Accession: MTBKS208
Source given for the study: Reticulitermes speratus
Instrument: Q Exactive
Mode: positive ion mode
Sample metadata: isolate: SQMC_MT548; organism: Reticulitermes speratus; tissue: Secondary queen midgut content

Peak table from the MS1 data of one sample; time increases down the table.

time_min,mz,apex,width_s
33.92,916.5695,4.6e4,54
33.92,740.4647,3.6e4,60
33.92,251.1641,3.3e4,15
33.92,517.4257,3.2e4,56
33.92,319.8714,2.7e4,15
33.95,515.1790,7.2e4,15
33.95,886.4349,5.6e4,10
33.95,836.6022,5.6e4,13
33.95,854.4901,4.7e4,13
33.95,697.2272,4.3e4,29
33.95,933.4400,4.1e4,13
33.95,378.9779,3.1e4,60
33.95,245.1747,2.9e4,69
33.95,404.1875,2.7e4,44
33.95,846.4628,2.5e4,9
33.95,229.1434,2.4e4,72
33.95,571.9053,2.3e4,11
33.95,241.1224,2.2e4,64
33.99,841.4603,1.2e5,11
33.99,798.4577,1.2e5,13
33.99,923.4951,1.0e5,13
33.99,901.5139,8.4e4,13
33.99,1484.0698,6.4e4,9
33.99,870.4639,6.2e4,15
33.99,855.5072,6.2e4,9
33.99,379.2488,5.5e4,13
33.99,830.5151,4.5e4,9
33.99,939.4681,4.5e4,9
33.99,916.4621,4.2e4,10
33.99,882.4202,4.1e4,10
33.99,932.4364,4.1e4,13
33.99,345.0181,3.9e4,62
33.99,878.4607,3.8e4,10
33.99,817.4002,3.5e4,38
33.99,276.1209,3.3e4,19
33.99,306.2636,2.8e4,23
33.99,873.5474,2.7e4,25
33.99,555.3539,2.4e4,19
33.99,858.5074,2.3e4,15
34.03,880.4196,5.1e4,9
34.03,550.6290,3.6e4,9
34.03,251.1852,2.8e4,133
34.03,411.2509,2.7e4,40
34.03,250.1185,2.5e4,15
34.03,361.1256,2.4e4,28
34.06,906.6082,1.0e5,13
34.06,533.8427,4.0e4,73
34.06,775.2539,2.8e4,9
34.06,251.0468,2.8e4,75
34.06,441.2977,2.5e4,23
34.06,303.2168,2.4e4,21
34.09,526.5196,5.2e4,10
34.09,318.2276,2.7e4,61
34.09,336.8435,2.5e4,37
34.09,330.0084,2.3e4,46
34.13,711.5416,1.2e5,21
34.13,744.5978,8.0e4,14
34.13,726.5435,5.0e4,14
34.13,776.5448,4.3e4,42
34.13,395.2767,2.9e4,10
34.13,302.9336,2.7e4,39
34.13,326.8866,2.4e4,18
34.16,704.5226,9.8e4,14
34.16,766.5800,5.3e4,12
34.16,726.5067,2.2e4,12
34.23,625.4804,9.4e4,10
34.23,609.5069,8.1e4,14
34.23,604.5518,5.9e4,12
34.23,658.5098,3.0e4,17
34.23,449.3604,2.9e4,79
34.23,796.5846,2.7e4,9
34.23,338.0088,2.5e4,27
34.23,293.8839,2.4e4,49
34.23,441.8881,2.4e4,12
34.23,571.9051,2.2e4,8
34.26,709.5042,5.7e4,23
34.26,708.5774,5.6e4,16
34.26,327.9042,3.6e4,95
34.26,345.1310,2.7e4,69
34.26,247.1046,2.6e4,97
34.26,361.9127,2.5e4,37
34.29,693.5307,9.6e4,17
34.29,732.5495,5.5e4,20
34.29,748.5706,5.0e4,16
34.29,304.3084,4.4e4,16
34.29,726.5884,4.3e4,25
34.29,335.0327,3.9e4,49
34.29,316.0017,3.9e4,29
34.29,366.8661,2.9e4,30
34.29,342.9624,2.5e4,27
34.29,336.0081,2.3e4,29
34.33,551.4077,4.3e4,13
34.33,761.2211,3.1e4,52
34.33,372.8830,2.9e4,37
34.33,535.4339,2.8e4,8
34.33,228.9786,2.7e4,73
34.33,239.1641,2.6e4,46
34.33,530.4784,2.5e4,11
34.33,373.9008,2.4e4,21
34.33,350.3265,2.4e4,39
34.37,893.5509,1.1e5,11
34.37,909.5249,9.4e4,13
34.37,360.9907,8.8e4,17
34.37,694.5623,4.7e4,23
34.37,249.1546,4.2e4,54
34.37,500.4676,3.6e4,11
34.37,283.2252,2.9e4,30
34.37,369.1251,2.6e4,28
34.37,226.0120,2.4e4,35
34.41,354.1153,3.3e4,18
34.41,388.8569,2.8e4,29
34.41,249.1847,2.3e4,83
34.41,348.0706,2.3e4,27
34.44,520.5090,9.7e4,12
34.44,752.5207,7.6e4,17
34.44,754.5916,7.3e4,11
34.44,756.5521,6.4e4,17
34.44,304.1871,3.5e4,27
34.44,609.3889,2.9e4,31
34.44,304.3028,2.9e4,22
34.44,224.9562,2.7e4,52
34.44,880.5430,2.5e4,13
34.44,230.2479,2.5e4,33
34.47,392.9939,3.6e4,24
34.47,784.4897,2.9e4,29
34.51,590.5119,1.1e5,14
34.51,550.5193,6.7e4,12
34.51,766.5802,6.2e4,10
34.51,768.4939,4.8e4,17
34.51,687.2026,2.6e4,33
34.54,606.4864,8.9e4,17
34.54,385.2198,3.2e4,41
34.54,574.9030,2.8e4,8
34.57,675.5717,5.8e4,15
34.57,242.9254,5.1e4,49
34.57,794.6069,3.8e4,8
34.57,733.5025,3.4e4,8
34.57,446.1210,2.8e4,9
34.57,712.5232,2.6e4,17
34.61,753.5883,1.1e5,30
34.61,609.5069,9.5e4,15
34.61,556.4941,9.2e4,25
34.61,625.4808,7.3e4,15
34.61,577.4232,7.0e4,27
34.61,832.2410,4.7e4,10
34.61,274.9387,2.5e4,13
34.65,769.5611,7.0e4,33
34.65,750.5889,6.4e4,13
34.65,865.5815,6.1e4,15
34.65,605.5523,4.9e4,17
34.65,423.7770,4.5e4,29
34.65,681.2535,4.0e4,38
34.65,394.3526,3.4e4,41
34.65,328.0113,3.3e4,29
34.65,432.2806,2.3e4,17
34.69,887.5642,1.1e5,11
34.69,903.5361,1.1e5,11
34.69,728.6047,6.8e4,15
34.69,760.3669,6.6e4,10
34.69,859.5108,6.4e4,9
34.69,856.5009,5.4e4,10
34.69,840.5260,5.3e4,17
34.69,928.4990,4.7e4,13
34.69,561.4491,4.4e4,21
34.69,349.9974,4.1e4,17
34.69,239.1431,3.6e4,46
34.69,226.1590,2.7e4,41
34.69,794.5311,2.3e4,13
34.72,771.5746,1.2e5,9
34.72,772.5488,1.0e5,23
34.72,880.5413,9.1e4,14
34.72,898.4666,8.0e4,10
34.72,304.2666,7.5e4,77
34.72,399.7697,6.7e4,14
34.72,632.5251,6.0e4,17
34.72,555.3536,4.8e4,19
34.72,230.1237,4.0e4,17
34.72,578.4266,3.6e4,17
34.72,274.2739,3.6e4,105
34.72,759.5805,3.3e4,9
34.72,477.2234,3.2e4,15
34.72,321.2060,2.7e4,71
34.72,254.2113,2.6e4,17
34.72,379.0976,2.5e4,69
34.75,882.4945,1.3e5,12
34.75,770.6063,1.2e5,24
34.75,752.6039,4.7e4,19
34.75,872.5411,4.4e4,15
34.75,774.6002,4.4e4,8
34.75,357.2357,4.2e4,17
34.75,249.2062,3.7e4,19
34.75,290.9126,3.6e4,48
34.75,357.9270,2.9e4,23
34.75,719.5716,2.9e4,19
34.79,526.4832,1.0e5,12
34.79,912.5250,6.0e4,14
34.79,364.9863,4.4e4,19
34.79,896.5104,4.2e4,12
34.79,531.4412,4.0e4,25
34.79,225.1023,3.8e4,52
34.79,702.5364,3.6e4,10
34.79,235.1903,3.1e4,19
34.82,532.5093,4.7e4,10
34.82,335.2217,2.3e4,21
34.85,526.4320,4.5e4,21
34.85,224.9562,2.5e4,10
34.85,330.0084,2.5e4,21
34.89,342.2639,4.3e4,42
34.89,316.0015,3.2e4,8
34.92,605.3159,1.0e5,9
34.92,774.5650,7.5e4,25
34.96,867.5447,1.2e5,30
34.96,436.1795,7.7e4,40
34.96,803.5637,7.2e4,11
34.96,371.1011,6.8e4,77
34.96,881.5468,6.5e4,23
34.96,658.5095,6.0e4,13
34.96,304.1923,4.2e4,74
34.96,282.2790,4.1e4,171
35.00,922.5276,1.3e5,13
35.00,697.2290,9.0e4,19
35.00,420.3193,8.4e4,21
35.00,992.4719,8.0e4,13
35.00,956.5123,8.0e4,17
35.00,928.5410,7.3e4,15
35.00,860.5222,7.3e4,15
35.00,570.4584,6.9e4,24
35.00,343.1647,6.7e4,22
35.00,590.5114,6.3e4,15
35.00,260.1937,5.6e4,24
35.00,321.2466,4.8e4,97
35.04,786.8521,1.1e5,13
35.04,902.5704,1.1e5,13
35.04,848.0579,1.1e5,13
35.04,903.5519,9.9e4,22
35.04,445.1203,8.6e4,63
35.04,401.2620,7.4e4,64
35.04,276.2168,6.7e4,53
35.04,429.1456,4.3e4,30
35.04,244.1905,4.0e4,32
35.04,237.1120,3.3e4,38
35.07,728.6037,1.1e5,19
35.07,766.5596,6.3e4,8
35.10,711.5200,1.1e5,24
35.10,727.5486,7.1e4,11
35.10,297.0824,3.5e4,21
35.10,242.9254,2.7e4,21
35.10,254.2115,2.6e4,19
35.13,532.5093,7.4e4,13
35.13,702.5383,5.5e4,24
35.13,436.3421,5.0e4,41
35.13,371.3156,4.7e4,63
35.13,311.9303,4.2e4,19
35.17,490.4257,1.1e5,13
35.17,392.9940,3.8e4,15
35.17,373.9629,2.6e4,17
35.17,339.3448,2.4e4,11
35.21,539.1639,5.3e4,38
35.21,327.9040,2.3e4,9
35.25,802.4904,7.3e4,11
35.25,824.4732,6.3e4,11
35.25,794.4508,6.3e4,11
35.25,577.5194,6.2e4,11
35.25,817.4590,5.0e4,9
35.25,269.0629,2.7e4,13
35.25,313.1426,2.6e4,17
35.28,623.5227,6.0e4,13
35.28,639.4959,5.5e4,11
35.28,364.9865,3.3e4,12
35.32,772.5846,5.3e4,21
35.32,411.2510,3.3e4,69
35.32,316.0016,3.1e4,12
35.32,359.9934,3.1e4,13
35.35,591.4384,8.8e4,34
35.35,570.5100,8.4e4,30
35.35,834.5215,4.8e4,10
35.35,288.9218,4.3e4,15
35.35,345.1310,2.7e4,15
35.35,222.1124,2.6e4,17
35.38,343.1735,6.5e4,6
35.38,686.2040,4.2e4,19
35.41,236.9084,3.8e4,19
35.45,707.4868,1.2e5,19
35.45,686.5576,1.1e5,19
35.45,572.5250,8.3e4,14
35.45,490.3177,7.4e4,15
35.45,241.2036,7.1e4,13
35.45,499.2051,6.1e4,71
35.45,882.5088,5.0e4,21
35.45,445.4083,4.0e4,138
35.50,607.3927,1.2e5,12
35.50,468.3046,1.1e5,17
35.50,1548.0326,1.1e5,9
35.50,872.4801,1.1e5,18
35.50,1146.7937,1.0e5,11
35.50,860.5226,9.9e4,15
35.50,458.1618,9.8e4,22
35.50,934.4512,9.6e4,15
35.50,355.1055,9.5e4,83
35.50,776.5385,9.0e4,12
35.50,880.4786,8.7e4,15
35.50,515.1791,8.7e4,12
35.50,865.4655,7.7e4,14
35.50,832.5312,6.7e4,13
35.50,865.5092,6.4e4,14
35.50,433.2139,6.2e4,19
35.50,902.4629,6.0e4,18
35.50,681.2545,5.4e4,34
35.50,225.1023,4.9e4,22
35.50,814.5203,4.8e4,13
35.50,339.1314,4.6e4,43
35.50,262.1651,3.7e4,13
35.50,252.1234,3.3e4,25
35.54,1532.0650,1.0e5,9
35.54,379.2490,9.6e4,19
35.54,618.5663,9.1e4,28
35.54,659.2728,8.2e4,17
35.54,679.3354,7.7e4,53
35.54,771.5137,7.3e4,10
35.54,817.3987,6.5e4,17
35.54,676.2969,5.8e4,37
35.54,575.4656,4.1e4,28
35.54,357.2359,4.1e4,32
35.54,249.1545,3.6e4,28
35.57,403.2036,1.2e5,174
35.57,856.5049,1.1e5,14
35.57,925.5120,1.1e5,15
35.57,541.2689,1.0e5,13
35.57,884.4349,1.0e5,11
35.57,652.4118,1.0e5,83
35.57,744.7676,9.6e4,8
35.57,941.4840,8.3e4,17
35.57,574.5178,8.2e4,20
35.57,818.4785,7.1e4,14
35.57,904.4200,6.6e4,13
35.61,687.5821,1.0e5,23
35.61,886.4887,7.6e4,13
35.61,888.4495,6.8e4,18
35.61,834.5184,5.4e4,10
35.61,703.5764,5.0e4,6
35.61,571.9056,3.4e4,8
35.64,706.5395,9.9e4,10
35.64,801.6207,8.4e4,12
35.64,614.4838,7.6e4,30
35.64,534.5243,7.0e4,20
35.64,872.5432,3.8e4,52
35.67,613.4805,1.1e5,17
35.67,222.1125,2.3e4,15
35.71,728.5597,9.1e4,13
35.78,546.4886,1.2e5,13
35.78,873.5838,8.0e4,13
35.78,551.4439,7.9e4,13
35.78,889.5565,7.6e4,9
35.78,528.4542,7.0e4,9
35.78,688.5836,3.8e4,21
35.82,546.5245,1.2e5,15
35.82,779.6042,9.4e4,15
35.82,812.5552,9.0e4,11
35.82,663.4968,3.7e4,13
35.82,816.5754,3.0e4,39
35.86,515.4129,1.0e5,11
35.86,675.5798,4.0e4,23
35.86,776.5171,3.3e4,10
35.86,814.5569,2.9e4,11
35.86,752.6044,2.8e4,11
35.86,331.9737,2.4e4,11
35.89,617.4546,1.1e5,19
35.89,537.3951,1.0e5,8
35.89,601.4810,4.4e4,14
35.89,792.4923,3.8e4,12
35.89,251.0370,3.0e4,69
35.89,342.9625,2.3e4,21
35.89,337.1962,2.3e4,52
35.92,770.5697,9.8e4,14
35.92,714.5435,7.1e4,12
35.92,241.1223,2.3e4,20
35.92,256.2634,2.3e4,17
35.96,707.4860,8.8e4,16
35.96,304.2665,7.3e4,69
35.96,691.5127,3.2e4,10
35.96,802.6246,2.6e4,36
35.96,387.9522,2.5e4,32
35.99,686.5566,1.0e5,21
35.99,740.4994,2.9e4,12
36.02,717.5908,1.2e5,47
36.02,724.5249,4.4e4,12
36.02,739.5725,3.9e4,16
36.02,747.6389,2.9e4,24
36.02,305.2155,2.7e4,65
36.02,794.3251,2.6e4,28
36.02,369.1251,2.2e4,58
36.05,746.6055,7.9e4,18
36.05,813.5470,3.8e4,55
36.05,388.8571,2.9e4,61
36.05,378.9778,2.6e4,43
36.05,318.2275,2.5e4,30
36.05,273.0619,2.3e4,50
36.05,340.0633,2.3e4,41
36.09,684.5778,4.4e4,35
36.09,662.5718,4.0e4,8
